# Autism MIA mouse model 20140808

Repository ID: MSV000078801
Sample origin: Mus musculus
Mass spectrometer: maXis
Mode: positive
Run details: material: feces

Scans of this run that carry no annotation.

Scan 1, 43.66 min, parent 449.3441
'131.086': 43
'149.139': 53
'162.095': 49
'169.071': 55
'175.152': 62
'177.120': 48
'187.052': 48
'235.228': 41
'243.218': 44
'246.185': 45
'247.206': 52
'255.990': 51
'261.218': 45
'281.160': 45
'382.312': 45
'410.339': 76
'411.098': 46
'446.281': 95
'447.264': 76
'447.354': 100
'449.338': 47
'449.347': 52

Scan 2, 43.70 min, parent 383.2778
'150.145': 14
'159.123': 15
'161.133': 22
'199.055': 14
'201.125': 19
'213.161': 13
'215.206': 25
'251.177': 12
'261.137': 14
'301.144': 14
'309.181': 17
'319.116': 15
'320.136': 22
'338.352': 16
'340.359': 19
'347.216': 12
'363.165': 14
'381.177': 14
'381.208': 13
'381.239': 16
'381.295': 33
'383.275': 100

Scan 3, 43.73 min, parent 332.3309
'91.055': 78
'121.090': 63
'123.131': 73
'130.972': 57
'133.102': 100
'134.099': 86
'158.971': 92
'212.230': 92
'240.269': 78
'250.904': 67
'278.937': 55
'317.283': 63
'330.411': 69

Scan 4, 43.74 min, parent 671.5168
'93.072': 24
'110.942': 23
'145.092': 22
'319.202': 29
'415.251': 22
'429.868': 26
'430.924': 28
'438.506': 22
'471.332': 27
'498.379': 25
'509.447': 24
'535.354': 22
'607.310': 22
'655.439': 23
'668.133': 26
'668.437': 24
'668.590': 36
'669.033': 27
'669.106': 24
'669.504': 59
'669.596': 34
'671.519': 100

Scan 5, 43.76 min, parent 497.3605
'160.068': 61
'167.076': 63
'168.857': 59
'201.157': 61
'218.131': 61
'219.167': 76
'226.123': 64
'242.156': 69
'321.206': 56
'350.247': 55
'357.113': 61
'372.989': 60
'431.349': 100
'455.185': 55
'475.403': 55
'477.364': 63
'481.326': 56
'484.783': 63
'494.353': 68
'495.332': 85
'495.569': 84
'497.360': 63

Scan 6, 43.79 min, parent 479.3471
'125.058': 32
'152.086': 39
'218.155': 35
'252.258': 62
'254.286': 55
'266.833': 53
'268.264': 29
'280.254': 30
'282.184': 29
'286.109': 41
'304.299': 30
'324.209': 39
'337.259': 42
'430.428': 34
'438.035': 30
'441.316': 30
'462.457': 72
'463.473': 53
'464.479': 37
'476.855': 31
'477.348': 42
'479.346': 100

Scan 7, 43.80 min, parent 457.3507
'83.953': 4
'120.081': 4
'124.935': 4
'135.114': 5
'164.074': 4
'189.106': 5
'220.956': 4
'283.261': 5
'297.793': 4
'316.741': 4
'318.300': 4
'319.682': 4
'322.657': 4
'346.228': 4
'395.199': 5
'396.389': 5
'415.125': 5
'416.309': 4
'437.201': 11
'451.479': 4
'455.211': 26
'457.350': 100

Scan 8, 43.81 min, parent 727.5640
'110.112': 32
'145.101': 36
'177.157': 32
'255.160': 32
'259.239': 30
'299.263': 38
'325.212': 32
'369.299': 38
'411.689': 32
'542.494': 50
'544.494': 32
'545.464': 35
'585.484': 44
'586.485': 44
'657.552': 42
'668.486': 45
'685.448': 56
'723.474': 42
'724.538': 40
'724.641': 47
'725.542': 100
'727.569': 83

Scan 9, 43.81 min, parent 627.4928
'150.148': 67
'190.132': 68
'220.962': 61
'228.918': 59
'239.049': 74
'248.111': 100
'262.164': 76
'275.170': 74
'303.156': 59
'340.689': 82
'349.224': 65
'352.252': 73
'417.336': 79
'439.201': 65
'562.391': 67
'566.444': 64
'570.873': 68
'623.471': 86
'624.275': 85
'624.484': 73
'625.419': 62
'625.487': 80

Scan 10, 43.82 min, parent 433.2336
'111.040': 14
'139.083': 12
'158.968': 10
'168.879': 10
'171.104': 10
'190.058': 13
'195.003': 16
'226.954': 22
'226.976': 11
'263.165': 13
'285.272': 10
'306.168': 10
'313.270': 38
'314.284': 18
'337.266': 10
'348.173': 10
'349.216': 12
'415.235': 12
'416.222': 12
'430.373': 11
'430.379': 21
'433.233': 100

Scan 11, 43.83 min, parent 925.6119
'167.938': 11
'355.058': 11
'362.922': 15
'373.184': 11
'430.898': 11
'431.228': 11
'497.450': 13
'502.429': 12
'505.362': 12
'589.315': 12
'635.443': 15
'789.547': 12
'804.400': 11
'918.311': 11
'922.010': 100
'922.112': 12
'922.584': 21
'922.897': 14
'923.012': 25
'923.528': 11
'923.729': 11
'925.610': 68

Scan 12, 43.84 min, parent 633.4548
'158.965': 39
'186.897': 32
'187.104': 30
'204.049': 32
'216.071': 32
'226.940': 57
'253.299': 32
'281.163': 39
'309.202': 32
'317.176': 43
'328.224': 39
'333.221': 32
'418.254': 34
'430.910': 34
'431.938': 32
'469.338': 41
'532.859': 37
'628.470': 35
'631.249': 32
'631.408': 68
'631.451': 100
'631.486': 63

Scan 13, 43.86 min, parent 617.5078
'177.114': 29
'207.176': 25
'258.173': 24
'351.181': 23
'365.221': 28
'413.396': 26
'493.493': 28
'539.239': 36
'545.341': 26
'552.321': 24
'581.242': 24
'596.718': 23
'604.329': 24
'608.825': 23
'614.451': 29
'614.727': 29
'615.087': 28
'615.383': 45
'615.395': 37
'615.470': 84
'615.487': 46
'617.503': 100

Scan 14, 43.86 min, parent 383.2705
'134.993': 33
'137.062': 28
'147.115': 38
'171.117': 30
'197.076': 31
'197.213': 8
'218.850': 28
'241.187': 14
'250.808': 30
'288.133': 23
'288.278': 26
'296.339': 28
'311.068': 27
'319.297': 30
'319.980': 4
'338.325': 26
'338.349': 46
'351.136': 22
'354.400': 30
'381.293': 24
'381.353': 25
'383.265': 100

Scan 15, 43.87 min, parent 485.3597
'121.061': 18
'164.100': 20
'174.131': 24
'177.106': 19
'177.162': 24
'215.171': 24
'246.063': 38
'276.243': 23
'347.201': 20
'351.217': 24
'385.229': 18
'406.235': 19
'427.350': 22
'428.338': 21
'467.352': 41
'468.429': 27
'482.294': 41
'482.372': 21
'482.778': 22
'483.348': 64
'483.408': 30
'485.354': 100

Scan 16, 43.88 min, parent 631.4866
'111.078': 46
'134.998': 40
'161.047': 41
'226.949': 100
'251.126': 39
'307.268': 42
'322.099': 49
'350.250': 43
'354.157': 47
'469.299': 39
'477.224': 43
'606.712': 45
'611.418': 46
'621.336': 40
'623.142': 41
'628.448': 58
'629.405': 48
'629.421': 61
'629.440': 62
'629.478': 62
'629.761': 39
'631.477': 89

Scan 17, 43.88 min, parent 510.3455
'158.857': 12
'189.056': 11
'202.130': 15
'217.144': 13
'218.128': 25
'232.139': 10
'323.303': 12
'336.751': 15
'339.270': 11
'390.858': 13
'424.241': 11
'441.342': 20
'450.292': 12
'474.304': 14
'500.844': 11
'502.741': 10
'507.306': 13
'507.435': 10
'507.845': 12
'508.336': 24
'508.587': 11
'510.339': 100

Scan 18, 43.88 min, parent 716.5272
'110.081': 36
'122.111': 39
'123.077': 40
'171.109': 34
'184.068': 56
'215.139': 40
'307.181': 44
'321.201': 47
'357.258': 37
'363.297': 34
'496.337': 39
'575.511': 58
'576.496': 44
'577.540': 44
'578.516': 51
'579.517': 32
'700.105': 35
'713.531': 100
'714.478': 74
'714.544': 43
'714.632': 33
'716.521': 49

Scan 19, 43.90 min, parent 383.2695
'109.067': 51
'121.100': 40
'179.160': 33
'228.241': 35
'264.279': 38
'285.043': 23
'289.857': 44
'318.065': 21
'321.286': 45
'321.322': 29
'328.249': 49
'328.908': 45
'338.344': 26
'339.359': 35
'357.694': 21
'380.114': 29
'380.335': 18
'381.188': 45
'381.257': 43
'381.300': 24
'381.344': 24
'383.275': 100

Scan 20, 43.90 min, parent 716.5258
'133.090': 37
'183.989': 47
'184.072': 100
'203.183': 41
'211.081': 39
'341.886': 40
'377.262': 48
'388.236': 40
'392.199': 38
'418.823': 38
'425.294': 41
'574.526': 42
'575.492': 44
'577.521': 60
'578.500': 48
'624.070': 42
'709.474': 38
'713.394': 50
'713.533': 92
'714.448': 54
'714.567': 58
'714.954': 80

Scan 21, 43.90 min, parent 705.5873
'71.916': 16
'124.995': 26
'150.138': 13
'171.096': 13
'179.091': 13
'184.072': 100
'228.954': 13
'319.197': 13
'319.240': 14
'326.270': 14
'349.216': 22
'355.259': 14
'371.012': 18
'430.909': 28
'562.182': 15
'569.438': 14
'684.540': 14
'702.163': 14
'702.439': 15
'703.494': 24
'703.569': 25
'705.579': 51

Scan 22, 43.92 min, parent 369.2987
'119.111': 7
'132.112': 4
'133.099': 5
'135.121': 4
'160.090': 4
'226.072': 4
'232.952': 5
'245.119': 4
'246.806': 4
'255.230': 4
'259.257': 4
'261.250': 6
'272.281': 5
'307.129': 5
'323.132': 5
'325.341': 4
'325.800': 6
'331.228': 4
'348.956': 4
'353.241': 8
'354.269': 4
'369.295': 100

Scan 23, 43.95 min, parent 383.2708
'67.888': 21
'71.106': 17
'134.910': 26
'147.125': 24
'163.141': 20
'187.147': 21
'195.094': 26
'196.117': 15
'217.197': 18
'247.215': 18
'254.236': 23
'311.020': 23
'328.285': 19
'338.334': 18
'339.338': 30
'339.373': 18
'347.250': 15
'359.344': 19
'369.215': 15
'381.260': 17
'381.300': 22
'383.269': 100

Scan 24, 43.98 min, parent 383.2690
'105.076': 44
'108.965': 47
'110.106': 38
'172.908': 38
'173.134': 58
'174.132': 69
'210.977': 38
'214.251': 48
'229.192': 53
'259.248': 36
'276.696': 52
'301.344': 38
'303.017': 40
'312.217': 41
'317.251': 49
'317.307': 49
'327.256': 44
'339.336': 39
'359.325': 48
'381.262': 97
'381.296': 93
'383.270': 100

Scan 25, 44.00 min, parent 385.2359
'63.953': 73
'100.072': 79
'109.100': 67
'132.897': 73
'133.099': 44
'135.116': 65
'180.874': 48
'184.070': 86
'215.046': 49
'273.185': 67
'287.136': 90
'309.115': 76
'313.142': 59
'315.080': 71
'315.278': 59
'338.271': 43
'338.347': 65
'339.340': 71
'354.157': 49
'365.191': 65
'383.270': 100
'383.313': 60

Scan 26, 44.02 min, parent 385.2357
'69.899': 34
'125.129': 11
'146.092': 16
'147.108': 25
'258.190': 25
'295.211': 23
'297.309': 25
'299.683': 25
'303.146': 26
'315.232': 23
'317.379': 16
'336.117': 12
'338.340': 38
'339.341': 22
'339.912': 12
'345.134': 16
'345.275': 13
'367.311': 25
'382.386': 17
'383.180': 41
'383.285': 31
'385.236': 100

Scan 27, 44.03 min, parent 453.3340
'119.085': 40
'124.933': 47
'142.952': 60
'146.073': 61
'150.077': 40
'176.153': 48
'177.139': 42
'187.036': 75
'198.131': 62
'201.154': 46
'211.099': 53
'234.016': 48
'237.726': 43
'259.012': 47
'270.337': 49
'277.024': 44
'363.347': 49
'409.368': 46
'413.286': 47
'436.418': 48
'437.206': 100
'437.258': 41

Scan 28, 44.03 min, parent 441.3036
'120.107': 40
'140.030': 42
'149.092': 42
'191.107': 51
'221.054': 41
'266.058': 38
'266.184': 36
'298.359': 37
'303.998': 32
'354.293': 36
'357.297': 39
'371.162': 100
'372.159': 46
'373.138': 33
'406.317': 37
'411.225': 37
'424.283': 36
'438.781': 35
'439.135': 33
'439.214': 54
'439.319': 41
'441.300': 92

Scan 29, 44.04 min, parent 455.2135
'124.939': 19
'142.949': 13
'173.016': 13
'174.092': 15
'177.001': 15
'182.055': 16
'187.037': 21
'209.133': 16
'306.185': 13
'315.249': 13
'355.247': 15
'365.316': 18
'375.253': 15
'413.268': 18
'416.248': 21
'421.343': 14
'437.201': 56
'452.147': 13
'452.306': 17
'452.840': 15
'453.325': 52
'455.214': 100

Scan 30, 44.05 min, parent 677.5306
'137.132': 12
'198.974': 12
'199.173': 12
'216.065': 12
'250.144': 13
'253.214': 12
'275.187': 14
'296.189': 19
'401.250': 12
'464.954': 19
'536.510': 17
'607.316': 16
'613.141': 15
'642.414': 14
'673.487': 22
'673.529': 15
'674.385': 12
'674.481': 13
'675.477': 39
'675.517': 14
'675.979': 13
'677.525': 100

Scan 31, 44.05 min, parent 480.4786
'120.993': 19
'139.008': 21
'148.072': 20
'151.168': 20
'198.100': 19
'213.111': 22
'216.141': 22
'252.267': 28
'253.259': 20
'254.268': 23
'281.877': 24
'342.210': 21
'347.428': 19
'389.374': 19
'411.797': 20
'415.259': 19
'437.336': 23
'460.259': 24
'462.469': 100
'463.478': 70
'478.356': 19
'480.472': 95

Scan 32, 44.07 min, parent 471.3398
'104.988': 16
'135.003': 16
'143.051': 15
'158.957': 14
'174.100': 20
'187.039': 40
'188.043': 18
'190.138': 18
'216.782': 21
'217.115': 13
'259.120': 15
'303.180': 18
'351.692': 18
'353.301': 13
'363.256': 13
'403.267': 16
'408.262': 14
'431.294': 13
'437.303': 14
'469.327': 59
'469.391': 23
'471.335': 100

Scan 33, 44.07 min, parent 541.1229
'135.130': 20
'141.079': 20
'142.024': 28
'214.953': 19
'234.155': 18
'266.279': 17
'270.979': 23
'280.130': 22
'283.050': 20
'303.058': 17
'319.799': 19
'390.280': 21
'409.191': 19
'471.330': 30
'472.334': 21
'510.349': 23
'510.843': 30
'511.372': 19
'539.282': 19
'539.385': 17
'539.448': 24
'541.124': 100

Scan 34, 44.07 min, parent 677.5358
'167.971': 23
'226.015': 20
'248.098': 20
'281.149': 24
'289.110': 24
'381.344': 24
'385.186': 23
'404.250': 20
'415.980': 27
'418.775': 20
'471.337': 27
'528.778': 23
'537.492': 29
'539.540': 25
'541.246': 20
'664.432': 24
'673.246': 26
'673.508': 20
'674.443': 33
'674.945': 22
'675.467': 100
'675.500': 56

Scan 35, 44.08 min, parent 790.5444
'63.007': 37
'120.973': 36
'146.983': 59
'184.073': 100
'186.074': 34
'263.233': 33
'279.275': 36
'317.194': 34
'327.223': 37
'332.202': 37
'441.237': 48
'453.268': 41
'467.247': 35
'506.279': 37
'643.801': 33
'775.530': 34
'786.575': 43
'787.544': 36
'787.648': 55
'788.548': 40
'788.619': 43
'790.548': 91

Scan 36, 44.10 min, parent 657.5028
'162.145': 27
'167.979': 22
'178.130': 27
'277.147': 22
'342.126': 22
'358.290': 29
'360.216': 23
'371.224': 22
'489.425': 24
'521.370': 26
'552.556': 30
'567.207': 24
'589.471': 23
'592.516': 23
'592.552': 25
'593.325': 32
'620.431': 26
'620.922': 29
'655.488': 100
'655.588': 44
'655.927': 33
'657.504': 80

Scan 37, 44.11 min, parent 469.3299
'105.010': 19
'134.996': 19
'187.034': 32
'188.040': 20
'188.050': 20
'188.076': 21
'192.065': 24
'237.107': 16
'247.206': 21
'322.218': 17
'383.280': 18
'400.294': 21
'426.168': 21
'427.304': 18
'431.274': 19
'449.341': 17
'454.382': 25
'466.336': 29
'466.817': 17
'467.303': 35
'467.360': 19
'469.329': 100

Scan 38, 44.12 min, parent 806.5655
'105.074': 46
'146.979': 67
'184.078': 100
'198.155': 47
'206.027': 43
'226.126': 44
'247.225': 38
'325.230': 39
'371.170': 39
'391.298': 43
'498.928': 42
'538.303': 42
'601.506': 48
'603.973': 39
'623.500': 95
'741.367': 39
'757.227': 48
'802.581': 64
'803.546': 39
'804.546': 89
'804.585': 96
'806.561': 44

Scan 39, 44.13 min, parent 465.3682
'107.085': 15
'121.102': 20
'149.051': 23
'152.197': 16
'163.095': 14
'165.097': 19
'177.125': 22
'189.116': 19
'208.142': 16
'252.151': 27
'287.129': 14
'384.249': 17
'399.272': 15
'400.254': 16
'401.293': 25
'417.263': 17
'427.354': 18
'439.359': 20
'456.669': 17
'462.424': 15
'463.279': 16
'465.370': 100

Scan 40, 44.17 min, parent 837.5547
'145.097': 23
'146.109': 22
'184.070': 24
'195.106': 23
'203.178': 21
'225.959': 19
'226.967': 18
'272.181': 19
'325.166': 19
'510.351': 19
'576.379': 18
'586.540': 19
'619.323': 18
'651.532': 63
'651.597': 24
'652.535': 100
'652.592': 21
'655.568': 19
'833.668': 21
'834.708': 20
'835.615': 27
'837.556': 94

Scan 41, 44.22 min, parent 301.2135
'79.953': 60
'91.070': 100
'151.109': 79
'157.836': 62
'202.209': 81
'206.065': 65
'210.008': 79
'212.241': 48
'240.240': 50
'276.885': 88
'296.983': 79
'299.060': 56

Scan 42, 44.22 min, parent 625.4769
'121.024': 58
'143.060': 58
'150.143': 66
'151.151': 49
'178.026': 67
'190.157': 62
'210.120': 61
'257.168': 61
'279.704': 53
'296.240': 66
'313.268': 54
'334.169': 52
'345.252': 60
'366.153': 55
'455.871': 52
'477.202': 61
'488.141': 55
'592.423': 52
'621.476': 55
'621.530': 53
'622.440': 71
'623.459': 100

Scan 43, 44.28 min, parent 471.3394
'104.986': 23
'137.057': 31
'147.115': 37
'178.166': 33
'209.084': 34
'234.995': 25
'242.124': 29
'267.141': 22
'279.897': 22
'308.807': 28
'310.210': 23
'326.188': 35
'355.239': 27
'391.947': 32
'406.331': 34
'425.331': 24
'429.277': 43
'443.323': 24
'467.856': 26
'469.273': 34
'469.330': 27
'471.338': 100

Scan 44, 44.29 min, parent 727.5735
'146.979': 78
'299.259': 28
'301.216': 35
'337.288': 30
'351.219': 38
'361.277': 41
'365.209': 28
'544.501': 43
'546.504': 49
'583.513': 32
'624.656': 35
'656.485': 32
'664.600': 30
'685.429': 62
'685.436': 47
'686.442': 80
'723.552': 32
'724.536': 42
'724.810': 29
'725.470': 35
'725.532': 100
'727.580': 74

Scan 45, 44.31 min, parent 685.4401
'120.968': 10
'164.008': 16
'201.097': 9
'211.130': 10
'235.133': 11
'253.147': 9
'296.230': 9
'327.299': 10
'333.243': 11
'353.227': 20
'386.225': 11
'399.201': 11
'429.294': 12
'455.183': 8
'524.472': 16
'643.424': 10
'682.431': 10
'682.494': 14
'682.562': 10
'683.111': 9
'683.481': 29
'685.432': 100

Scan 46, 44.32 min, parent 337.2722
'145.127': 2
'159.077': 12
'174.126': 12
'187.115': 15
'205.095': 17
'212.238': 17
'239.233': 13
'267.158': 19
'277.915': 9
'280.077': 6
'292.882': 15
'295.112': 10
'321.112': 12
'321.322': 15
'335.104': 9
'335.180': 12
'335.228': 9
'335.301': 15
'337.269': 100

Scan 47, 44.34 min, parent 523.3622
'105.070': 9
'164.954': 9
'184.084': 9
'229.168': 8
'234.070': 7
'277.130': 9
'310.095': 8
'328.257': 9
'332.293': 9
'332.326': 8
'351.073': 9
'481.321': 8
'481.369': 10
'488.330': 8
'491.305': 7
'504.469': 8
'506.387': 8
'520.370': 9
'520.466': 11
'521.351': 10
'521.399': 12
'523.360': 100

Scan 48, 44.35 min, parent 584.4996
'131.086': 11
'142.059': 12
'166.048': 11
'172.068': 12
'188.109': 13
'198.119': 12
'216.153': 12
'218.116': 11
'277.249': 11
'293.267': 11
'302.213': 13
'365.229': 13
'433.341': 11
'506.396': 11
'529.464': 13
'564.340': 12
'566.596': 11
'581.366': 28
'581.452': 26
'582.385': 17
'582.447': 15
'584.499': 100

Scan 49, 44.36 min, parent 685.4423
'120.969': 19
'164.003': 19
'184.097': 14
'254.163': 18
'255.226': 14
'281.132': 13
'322.235': 14
'333.199': 14
'361.227': 14
'557.389': 16
'617.504': 48
'618.496': 24
'643.420': 16
'648.344': 14
'682.466': 48
'683.420': 32
'683.479': 16
'683.497': 31
'683.517': 27
'683.538': 24
'683.554': 28
'685.434': 100

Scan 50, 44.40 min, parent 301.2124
'91.059': 8
'125.960': 6
'141.822': 8
'151.017': 7
'167.027': 7
'168.069': 8
'191.022': 9
'204.245': 6
'212.236': 21
'233.116': 8
'233.186': 9
'240.179': 7
'240.231': 6
'257.175': 9
'257.242': 6
'258.238': 10
'274.976': 8
'289.134': 5
'299.091': 8
'299.146': 6
'301.211': 100

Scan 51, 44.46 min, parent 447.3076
'81.919': 13
'108.046': 10
'131.088': 13
'134.087': 13
'165.090': 22
'191.118': 14
'216.132': 11
'260.255': 18
'305.202': 11
'345.186': 13
'346.184': 12
'361.190': 15
'361.273': 12
'363.205': 13
'377.248': 11
'384.345': 15
'389.219': 13
'444.314': 10
'445.295': 13
'445.365': 12
'445.403': 11
'447.307': 100

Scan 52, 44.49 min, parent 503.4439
'199.094': 28
'211.099': 24
'254.284': 25
'284.212': 25
'289.899': 28
'301.217': 26
'306.238': 24
'374.122': 24
'405.319': 30
'417.271': 25
'431.324': 26
'436.335': 26
'437.185': 23
'442.324': 25
'465.340': 38
'483.342': 24
'489.399': 24
'500.381': 24
'501.249': 26
'501.355': 71
'501.423': 40
'503.442': 100

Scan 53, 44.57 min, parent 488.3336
'81.024': 11
'95.085': 10
'97.923': 9
'158.094': 10
'186.132': 9
'195.100': 8
'232.140': 13
'280.260': 8
'289.838': 10
'304.247': 8
'329.184': 10
'389.276': 9
'396.314': 9
'445.277': 9
'471.482': 12
'485.353': 24
'485.400': 9
'485.487': 9
'485.987': 9
'486.365': 18
'486.425': 9
'488.334': 100

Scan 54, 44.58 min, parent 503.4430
'120.967': 21
'175.931': 26
'194.121': 26
'210.118': 22
'227.132': 30
'236.052': 22
'312.200': 25
'314.734': 20
'367.814': 23
'401.258': 26
'403.136': 20
'403.300': 23
'437.177': 24
'438.823': 23
'458.312': 23
'480.458': 21
'484.375': 23
'484.414': 26
'500.382': 35
'500.840': 21
'501.351': 88
'503.438': 100

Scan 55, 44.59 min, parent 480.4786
'124.949': 34
'164.039': 34
'175.088': 27
'179.118': 28
'187.096': 28
'190.122': 29
'205.059': 26
'218.154': 25
'252.276': 25
'279.106': 25
'358.248': 33
'419.284': 25
'436.223': 28
'448.190': 36
'449.652': 27
'462.469': 49
'463.470': 51
'464.465': 25
'477.264': 25
'478.255': 28
'478.470': 25
'480.475': 100

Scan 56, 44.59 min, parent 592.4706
'151.144': 24
'165.067': 21
'165.131': 22
'274.267': 23
'284.292': 20
'391.653': 21
'411.360': 66
'455.197': 20
'477.201': 27
'480.336': 24
'573.480': 21
'576.420': 60
'576.471': 25
'588.433': 21
'589.359': 21
'589.411': 44
'589.488': 20
'590.425': 49
'590.445': 38
'590.452': 53
'590.511': 21
'592.470': 100

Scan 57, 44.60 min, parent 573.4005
'107.079': 52
'108.089': 55
'177.173': 77
'205.047': 74
'230.151': 46
'230.984': 57
'292.202': 51
'325.220': 68
'346.292': 61
'382.258': 52
'389.249': 48
'409.264': 63
'434.452': 47
'461.365': 53
'512.388': 57
'512.460': 54
'536.668': 46
'561.374': 52
'562.402': 53
'571.409': 72
'571.435': 84
'571.471': 100

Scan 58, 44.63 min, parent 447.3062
'93.071': 22
'104.053': 19
'109.104': 18
'115.072': 24
'147.043': 23
'149.129': 24
'159.133': 21
'163.071': 42
'260.710': 21
'290.196': 19
'345.148': 18
'368.375': 24
'374.179': 17
'381.298': 19
'404.358': 20
'407.720': 17
'444.279': 17
'444.349': 20
'445.143': 19
'445.203': 22
'445.228': 19
'447.308': 100

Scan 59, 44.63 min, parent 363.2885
'135.081': 26
'149.032': 31
'213.155': 31
'217.145': 23
'226.949': 9
'258.151': 25
'275.137': 9
'277.934': 28
'305.264': 33
'318.115': 17
'324.356': 15
'355.348': 23
'361.279': 41
'363.292': 100

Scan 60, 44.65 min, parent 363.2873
'46.011': 72
'108.079': 55
'137.048': 48
'202.167': 100
'207.133': 83
'223.133': 47
'226.949': 45
'284.168': 47
'294.108': 66
'309.157': 47
'335.111': 60
'344.343': 88
'345.336': 55
'361.148': 79
'361.223': 88
'361.263': 41
'361.318': 59
'361.355': 57

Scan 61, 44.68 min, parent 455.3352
'87.918': 19
'104.013': 13
'124.940': 14
'137.135': 14
'183.227': 14
'207.048': 12
'218.154': 12
'235.136': 13
'255.157': 14
'263.121': 13
'305.271': 19
'334.097': 13
'372.239': 14
'378.264': 14
'382.931': 14
'383.998': 14
'435.671': 17
'437.205': 36
'439.314': 12
'452.335': 16
'453.330': 19
'455.338': 100

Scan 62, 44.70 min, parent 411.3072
'98.983': 11
'105.076': 16
'121.105': 16
'127.112': 16
'151.144': 13
'171.115': 22
'173.129': 15
'193.208': 15
'201.168': 22
'241.098': 17
'242.165': 18
'283.244': 20
'301.138': 11
'313.160': 12
'314.280': 16
'319.316': 13
'327.300': 14
'345.297': 13
'371.164': 13
'373.238': 12
'409.288': 12
'411.309': 100

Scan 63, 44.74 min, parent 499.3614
'133.106': 15
'135.118': 19
'136.999': 14
'173.136': 14
'184.107': 14
'217.156': 14
'226.122': 14
'231.152': 12
'243.115': 17
'262.150': 12
'298.152': 14
'300.230': 39
'306.185': 13
'419.243': 16
'428.322': 13
'434.019': 15
'455.208': 13
'482.446': 12
'496.378': 39
'497.357': 35
'497.387': 63
'499.355': 100
